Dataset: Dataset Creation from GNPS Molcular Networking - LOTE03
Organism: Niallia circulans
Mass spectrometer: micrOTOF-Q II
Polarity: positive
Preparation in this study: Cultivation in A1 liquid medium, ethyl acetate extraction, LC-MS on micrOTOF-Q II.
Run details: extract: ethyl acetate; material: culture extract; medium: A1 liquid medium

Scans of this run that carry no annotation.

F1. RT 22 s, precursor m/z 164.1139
intense [50-100%]: 105.065 | moderate [15-50%]: 103.043 | faint [0-15%]: 106.080

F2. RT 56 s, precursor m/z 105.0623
intense [50-100%]: 58.661	100.896 | moderate [15-50%]: 101.996

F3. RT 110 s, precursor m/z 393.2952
intense [50-100%]: 393.298 | faint [0-15%]: 115.023	277.100	281.171	288.180	292.939	298.027	301.126	315.794	323.217	324.950	325.161	326.716	327.211	329.070	331.072	332.796	333.379	333.931	341.209	347.141	349.044	350.256	353.060	360.052	360.153	366.060	366.880	371.871	372.103	390.419	391.111	391.358

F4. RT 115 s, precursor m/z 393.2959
intense [50-100%]: 393.294 | moderate [15-50%]: 377.105 | faint [0-15%]: 73.893	100.101	121.045	122.130	140.114	266.037	269.210	281.150	291.857	292.101	295.854	301.110	304.095	305.042	305.259	309.044	311.021	315.061	322.005	325.003	325.263	328.697	328.844	332.156	348.251	356.120	367.089	372.056	374.013	390.143

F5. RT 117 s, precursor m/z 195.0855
intense [50-100%]: 124.038 | faint [0-15%]: 69.097	96.038	105.059	106.044	108.042	116.055	120.035	121.068	125.044	136.072	154.074	179.085

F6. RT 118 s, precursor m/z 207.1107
intense [50-100%]: 136.060 | moderate [15-50%]: 119.033 | faint [0-15%]: 92.022	94.035	103.045	105.068	109.048	115.033	137.053

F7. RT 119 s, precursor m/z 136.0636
intense [50-100%]: 119.031 | moderate [15-50%]: 92.014	94.033 | faint [0-15%]: 109.052	118.957	120.035

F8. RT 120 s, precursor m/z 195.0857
intense [50-100%]: 95.042	122.056	124.052 | moderate [15-50%]: 93.030	96.037	104.045	106.065	107.056	108.044	109.073	110.081	117.047	119.044	121.072	123.108	125.036	172.039 | faint [0-15%]: 94.043	94.872	97.027	98.056	111.049	112.003	116.081	122.146	131.822	132.059	134.055	137.850	148.085

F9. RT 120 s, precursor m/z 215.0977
intense [50-100%]: 119.032	136.060 | faint [0-15%]: 92.019	94.034	109.048	113.025	120.034	137.052

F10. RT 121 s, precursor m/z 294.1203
intense [50-100%]: 294.118 | faint [0-15%]: 95.039	97.022	99.035	102.084	104.040	108.038	111.043	119.033	121.059	123.127	124.028	128.994	134.062	135.058	136.064	137.049	143.075	148.056	154.024	186.076	260.112	262.094	263.098	264.099	271.101	274.132	274.219	275.078	276.101	277.109	278.089	278.764	279.065	280.085	292.131

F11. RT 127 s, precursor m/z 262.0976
intense [50-100%]: 97.023	119.035	136.061 | moderate [15-50%]: 98.027	108.059	109.051	121.067	122.062	123.070	124.043	125.077	126.062	131.039	260.089 | faint [0-15%]: 94.071	95.053	96.037	100.061	102.046	107.061	110.052	111.037	113.052	114.057	133.030	134.040	135.059	138.062	141.072	143.065	146.052	152.025	162.072	176.983	216.124	235.040

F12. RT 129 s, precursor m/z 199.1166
intense [50-100%]: 112.037	124.042	125.069 | moderate [15-50%]: 94.058	95.065	105.034	106.061	108.032	109.075	110.053	114.975	117.039	120.033	123.072	124.931	138.052 | faint [0-15%]: 97.007	107.031	144.955	153.017

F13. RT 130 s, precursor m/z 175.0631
intense [50-100%]: 96.038 | moderate [15-50%]: 89.033	93.044	98.056	104.057	105.059 | faint [0-15%]: 117.911	131.996	132.054

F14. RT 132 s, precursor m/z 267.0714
intense [50-100%]: 119.033	136.064 | moderate [15-50%]: 108.029	265.132 | faint [0-15%]: 93.050	95.018	98.063	100.874	109.077	110.074	112.057	113.067	115.041	115.953	120.048	124.030	138.059	154.081	162.076	174.079	252.069

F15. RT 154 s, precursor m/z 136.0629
intense [50-100%]: 91.038	92.055	93.019	119.034

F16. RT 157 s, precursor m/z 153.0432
intense [50-100%]: 110.030 | moderate [15-50%]: 108.038 | faint [0-15%]: 95.018	96.023	109.051	109.876	113.009	128.047	133.098	136.007	136.062

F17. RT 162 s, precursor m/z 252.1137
intense [50-100%]: 119.033	136.062 | moderate [15-50%]: 117.052 | faint [0-15%]: 94.030	99.039	109.051	110.057	118.073	120.039	121.047	123.043	137.050

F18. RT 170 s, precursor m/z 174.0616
intense [50-100%]: 102.039	103.049	130.063 | moderate [15-50%]: 91.050	101.032	104.059	128.044	129.048	146.054 | faint [0-15%]: 92.051	94.062	96.032	105.048	114.049	117.063	119.071	127.070	131.096	144.040	147.067	148.081	156.052	169.173

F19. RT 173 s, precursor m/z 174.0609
intense [50-100%]: 102.042	103.050	130.063 | moderate [15-50%]: 117.056	128.046	129.050	146.059	174.058 | faint [0-15%]: 89.035	91.042	101.027	104.055	105.042	114.048	116.049	118.055	119.052	120.046	131.065	169.065

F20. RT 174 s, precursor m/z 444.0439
intense [50-100%]: 283.044	290.973	296.084	307.975	325.089	326.014	327.019	328.033	344.044	345.066	346.033 | moderate [15-50%]: 115.074	253.008	257.056	268.028	269.097	271.986	272.975	273.163	282.113	285.035	289.023	298.023	300.041	301.033	314.027	319.049	324.078	339.023	359.071	362.061	381.164	400.102	407.044	409.067	414.169

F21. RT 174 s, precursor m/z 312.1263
intense [50-100%]: 312.126 | faint [0-15%]: 92.031	97.028	98.053	105.011	105.070	106.044	113.021	118.063	118.965	119.026	120.047	125.071	128.083	131.074	136.057	155.067	162.077	264.076	268.008	276.108	279.946	280.097	281.123	282.178	283.077	293.113	293.818	294.119	295.045	296.066	309.114	309.329	310.130	310.385

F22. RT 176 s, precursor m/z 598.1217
intense [50-100%]: 344.025	444.041	462.058 | moderate [15-50%]: 326.014	345.041	385.052	463.073	485.079 | faint [0-15%]: 153.052	283.020	291.050	298.018	307.030	307.989	312.132	327.010	337.989	338.070	342.036	347.025	355.140	362.046	363.023	371.000	386.034	417.061	444.853	445.054	446.043	461.055	479.035	481.113	483.106	486.082	498.118	501.111

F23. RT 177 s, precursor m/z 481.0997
intense [50-100%]: 327.022	345.034 | moderate [15-50%]: 110.055	136.058	250.008	262.108	266.084	268.082	280.039	283.029	290.074	291.054	308.112	309.089	318.014	328.022	334.010	343.120	346.028	352.049	366.048	368.076	373.033	381.083	392.093	398.064	399.020	451.084 | faint [0-15%]: 102.967	289.050	325.002	326.105	336.911	367.032	374.039	434.152

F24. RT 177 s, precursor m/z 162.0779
intense [50-100%]: 105.065 | moderate [15-50%]: 103.052 | faint [0-15%]: 94.035	106.060	119.022	135.074	136.051	162.079

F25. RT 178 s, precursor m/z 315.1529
intense [50-100%]: 315.151 | moderate [15-50%]: 281.102 | faint [0-15%]: 94.034	95.051	99.077	101.057	107.090	108.053	110.044	119.072	123.080	124.073	132.075	136.064	139.136	149.852	161.992	254.109	256.096	256.734	267.968	270.096	274.961	278.099	279.112	282.066	288.124	292.928	297.123	297.299	298.124	299.098	299.151	301.674	313.120	313.225

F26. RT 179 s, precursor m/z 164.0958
intense [50-100%]: 105.067 | moderate [15-50%]: 103.047	119.042 | faint [0-15%]: 94.029	102.039	106.011	106.070	120.030	121.082	123.062

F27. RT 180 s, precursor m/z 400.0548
intense [50-100%]: 268.101	301.057	380.114 | moderate [15-50%]: 98.038	100.998	109.073	126.097	126.979	136.068	146.991	249.134	261.079	278.119	280.101	281.109	282.102	284.004	292.092	293.999	302.095	308.020	309.076	317.136	319.204	327.033	328.141	334.103	342.089	345.034	365.136	367.113	368.039	381.126	384.065	398.217	398.325

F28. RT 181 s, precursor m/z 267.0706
intense [50-100%]: 174.079 | moderate [15-50%]: 91.042	93.036	94.030	95.005	105.042	106.022	107.067	108.042	109.058	120.040	121.057	143.070	147.063	148.888	149.065	151.024	250.129	265.106 | faint [0-15%]: 97.017	112.093

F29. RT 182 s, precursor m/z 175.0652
intense [50-100%]: 102.043	103.048 | moderate [15-50%]: 91.047	101.021	117.054	129.040	130.072	146.057 | faint [0-15%]: 89.032	90.036	94.053	95.052	98.051	104.052	104.115	107.064	110.045	112.065	114.046	119.072	127.052	128.059	131.175	133.052	138.184	170.097

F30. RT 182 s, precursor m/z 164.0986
intense [50-100%]: 105.069 | moderate [15-50%]: 103.045	120.047 | faint [0-15%]: 91.059	93.029	94.034	95.051	104.052	104.983	106.073	108.030	110.059	121.048	152.042	162.076	164.096

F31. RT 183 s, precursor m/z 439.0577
intense [50-100%]: 116.968	136.080	267.063	283.088	289.962	290.975	320.051	321.017	326.043	339.040	347.012	421.038	422.182 | moderate [15-50%]: 108.044	111.066	131.962	155.073	156.073	157.060	188.003	252.128	260.007	263.997	282.051	287.029	296.148	299.002	306.091	308.001	315.051	330.989	337.033	346.001	365.002	384.102	385.037

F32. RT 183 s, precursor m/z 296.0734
intense [50-100%]: 108.037 | moderate [15-50%]: 95.061	98.050	99.087	104.036	109.041	111.067	113.069	113.957	114.050	115.049	121.052	125.058	126.045	135.085	137.046	149.051	238.943	262.096	263.118	273.015	277.216	278.092	280.065	294.117 | faint [0-15%]: 128.041	190.029	277.124	279.122	285.773	293.957

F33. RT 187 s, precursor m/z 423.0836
intense [50-100%]: 336.051	352.028 | moderate [15-50%]: 105.060	111.038	137.054	141.099	261.148	262.107	263.107	271.034	272.010	275.998	278.181	279.110	280.104	281.135	294.082	295.122	297.002	309.070	310.034	311.276	312.085	315.071	327.058	329.147	331.023	332.004	334.014	369.136	369.221	376.119	377.075	379.087	379.215	383.174

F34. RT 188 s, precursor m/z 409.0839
intense [50-100%]: 136.055	381.077	404.092 | moderate [15-50%]: 95.082	98.056	99.098	110.052	113.965	125.069	138.064	146.969	156.983	164.091	211.147	215.042	216.034	255.072	264.119	273.008	283.079	291.030	291.147	296.030	296.152	312.089	315.005	320.106	322.975	338.099	343.046	375.158	377.118	379.032	382.071	405.089	407.138

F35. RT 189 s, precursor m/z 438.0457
intense [50-100%]: 321.026	339.028	421.040	436.157 | moderate [15-50%]: 96.093	98.063	104.020	113.038	135.052	148.070	265.023	265.147	267.071	278.087	282.002	286.031	288.018	293.097	294.103	301.963	304.199	321.109	323.128	341.163	342.729	344.026	346.006	346.994	352.130	360.033	370.064	382.167	405.131	409.248	415.313	418.244

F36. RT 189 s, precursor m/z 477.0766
intense [50-100%]: 267.067	283.064	284.069	285.062	341.003	381.087 | moderate [15-50%]: 108.037	109.068	113.076	119.036	124.035	270.042	276.997	281.139	287.094	288.024	297.028	298.030	305.148	308.097	310.104	311.017	320.031	320.104	322.011	322.995	333.118	359.011	364.042	376.095	397.102	404.108	440.122	457.015	458.238	475.356

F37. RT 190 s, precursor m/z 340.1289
intense [50-100%]: 322.125	338.103 | moderate [15-50%]: 94.032	95.041	105.065	113.957	114.133	118.026	119.023	120.034	125.073	126.099	136.062	138.100	155.124	162.067	174.067	249.135	255.023	266.184	278.135	293.000	294.128	300.013	303.870	304.093	308.084	309.164	312.062	313.083	320.100	323.110	325.182 | faint [0-15%]: 99.051	266.084	295.170

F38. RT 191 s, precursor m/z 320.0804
intense [50-100%]: 320.082 | faint [0-15%]: 97.019	98.046	99.029	100.032	105.063	107.056	109.059	111.040	112.864	127.089	128.027	130.095	134.994	135.048	137.050	158.045	178.999	262.091	269.054	273.040	281.011	286.089	289.240	302.067	303.067	304.111	317.953	318.132	318.352

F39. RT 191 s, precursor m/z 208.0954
intense [50-100%]: 101.021	105.063	119.033	162.078 | moderate [15-50%]: 94.036	103.056	108.052	109.053	118.035 | faint [0-15%]: 91.038	92.026	93.053	95.032	96.067	98.055	104.084	106.071	107.052	110.040	120.043	121.051	122.090	124.032	135.095	136.074	137.046	140.082	163.067	164.036	175.158	206.079

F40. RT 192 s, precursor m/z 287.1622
intense [50-100%]: 287.163 | faint [0-15%]: 105.036	108.040	109.046	110.036	111.014	121.068	134.049	155.085	257.118	266.706	269.139	269.811	270.166	271.114
